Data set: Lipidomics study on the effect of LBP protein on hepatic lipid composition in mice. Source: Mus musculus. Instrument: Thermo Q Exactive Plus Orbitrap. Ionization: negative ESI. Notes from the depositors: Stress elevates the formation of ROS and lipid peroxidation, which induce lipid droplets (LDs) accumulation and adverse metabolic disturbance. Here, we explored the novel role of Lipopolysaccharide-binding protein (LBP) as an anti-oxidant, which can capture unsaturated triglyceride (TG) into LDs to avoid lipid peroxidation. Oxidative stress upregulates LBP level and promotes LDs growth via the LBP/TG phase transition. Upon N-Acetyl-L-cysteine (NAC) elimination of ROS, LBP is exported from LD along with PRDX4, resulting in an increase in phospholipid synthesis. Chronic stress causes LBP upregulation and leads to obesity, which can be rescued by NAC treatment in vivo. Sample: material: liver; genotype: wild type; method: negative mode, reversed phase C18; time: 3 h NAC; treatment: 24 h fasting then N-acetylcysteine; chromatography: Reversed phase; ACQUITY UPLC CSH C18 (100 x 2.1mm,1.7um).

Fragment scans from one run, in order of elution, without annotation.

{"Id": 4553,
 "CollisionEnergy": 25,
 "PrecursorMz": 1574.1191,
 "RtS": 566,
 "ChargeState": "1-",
 "mass_to_charge": [82.2801, 140.0110, 196.0385, 255.2321, 256.2361, 279.1985, 279.2329, 280.2363, 281.2485, 282.2519, 303.2335, 305.2484, 306.2511, 329.2486, 478.2930, 740.5250, 741.5279, 765.5232],
 "h": [25, 55, 30, 153, 56, 51, 999, 238, 332, 71, 50, 331, 117, 54, 26, 531, 490, 40]}

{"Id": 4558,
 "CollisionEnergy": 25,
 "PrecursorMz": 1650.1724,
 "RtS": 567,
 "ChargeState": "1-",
 "mass_to_charge": [168.0423, 269.2485, 270.2513, 279.2330, 280.2363, 283.2385, 283.2706, 284.2685, 301.2053, 327.2326, 328.2362, 494.3280, 508.3424, 509.3442, 756.5564, 757.5587, 818.5723, 819.5745],
 "h": [59, 349, 51, 999, 255, 81, 262, 76, 45, 604, 165, 45, 72, 59, 715, 659, 684, 735]}

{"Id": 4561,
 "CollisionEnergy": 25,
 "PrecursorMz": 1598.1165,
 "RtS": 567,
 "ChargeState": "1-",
 "mass_to_charge": [78.9579, 140.0118, 196.0372, 231.2112, 255.2330, 256.2364, 281.2482, 283.2650, 285.2589, 286.2630, 301.2154, 302.2200, 303.2323, 329.2487, 330.2522, 452.2790, 764.5234, 765.5281],
 "h": [45, 73, 50, 42, 572, 127, 58, 108, 231, 79, 245, 66, 142, 999, 335, 130, 921, 787]}

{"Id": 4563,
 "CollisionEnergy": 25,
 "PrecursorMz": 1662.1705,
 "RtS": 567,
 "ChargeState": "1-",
 "mass_to_charge": [168.0441, 255.2326, 277.2169, 279.2317, 281.2458, 283.2683, 301.2049, 303.2328, 304.2334, 305.2481, 327.2336, 421.2934, 508.3396, 767.5409, 768.5545, 818.5705, 819.5698, 960.6737],
 "h": [63, 132, 438, 95, 69, 379, 61, 121, 70, 193, 518, 52, 122, 84, 830, 999, 125, 61]}

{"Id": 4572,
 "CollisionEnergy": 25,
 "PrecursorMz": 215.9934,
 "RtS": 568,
 "mass_to_charge": [144.0084, 215.9933],
 "h": [22, 999]}

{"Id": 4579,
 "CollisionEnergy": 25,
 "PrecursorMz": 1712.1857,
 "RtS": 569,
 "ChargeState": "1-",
 "mass_to_charge": [90.9515, 91.0630, 168.0424, 224.0691, 229.1960, 283.2376, 283.2701, 284.2413, 284.2675, 327.2328, 328.2363, 490.3305, 508.3412, 509.3441, 818.5711, 819.5743, 878.5924, 879.5952],
 "h": [37, 35, 45, 33, 50, 130, 453, 38, 107, 926, 269, 23, 163, 56, 999, 955, 33, 35]}

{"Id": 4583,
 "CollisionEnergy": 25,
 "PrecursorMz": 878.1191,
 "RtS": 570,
 "mass_to_charge": [90.9514, 168.0424, 224.0691, 229.1962, 283.2376, 283.2701, 327.2329, 490.3286, 508.3405, 818.5711],
 "h": [35, 43, 30, 45, 131, 446, 922, 25, 165, 999]}

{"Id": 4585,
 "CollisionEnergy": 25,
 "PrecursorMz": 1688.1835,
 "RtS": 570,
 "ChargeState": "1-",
 "mass_to_charge": [94.7872, 255.2324, 283.2366, 283.2693, 297.2159, 301.2134, 327.2326, 328.2383, 331.2639, 480.3116, 508.3404, 528.9166, 794.5695, 818.5717, 818.7482, 819.5635, 854.5880, 890.0883],
 "h": [43, 289, 69, 305, 35, 132, 596, 36, 828, 63, 128, 40, 925, 999, 44, 56, 40, 37]}

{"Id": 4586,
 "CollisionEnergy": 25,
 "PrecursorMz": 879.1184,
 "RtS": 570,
 "mass_to_charge": [91.0630, 168.0423, 224.0692, 229.1963, 283.2369, 283.2696, 284.2421, 284.2676, 327.2329, 328.2363, 490.3301, 508.3412, 509.3442, 818.5715, 819.5746],
 "h": [24, 66, 45, 59, 145, 625, 53, 126, 999, 317, 29, 173, 69, 555, 641]}

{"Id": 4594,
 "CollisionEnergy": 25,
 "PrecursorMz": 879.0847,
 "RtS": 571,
 "mass_to_charge": [91.0632, 168.0422, 224.0686, 229.1956, 283.2369, 283.2692, 284.2419, 284.2741, 301.2147, 327.2328, 328.2363, 490.3315, 508.3420, 509.3443, 818.5703, 819.5739],
 "h": [30, 71, 58, 60, 120, 673, 65, 184, 28, 999, 447, 25, 167, 90, 299, 897]}

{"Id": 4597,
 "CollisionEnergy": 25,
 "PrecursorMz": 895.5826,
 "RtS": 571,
 "mass_to_charge": [90.0801, 252.0496, 491.4414, 747.7218, 857.4576, 868.8801],
 "h": [792, 796, 826, 933, 999, 937]}

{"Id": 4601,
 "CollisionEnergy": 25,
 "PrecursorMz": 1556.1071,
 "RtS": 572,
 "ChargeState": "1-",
 "mass_to_charge": [259.2430, 303.2328, 304.2362, 418.2726, 436.2833, 437.2867, 722.5137, 723.5170],
 "h": [59, 999, 286, 49, 147, 44, 457, 390]}
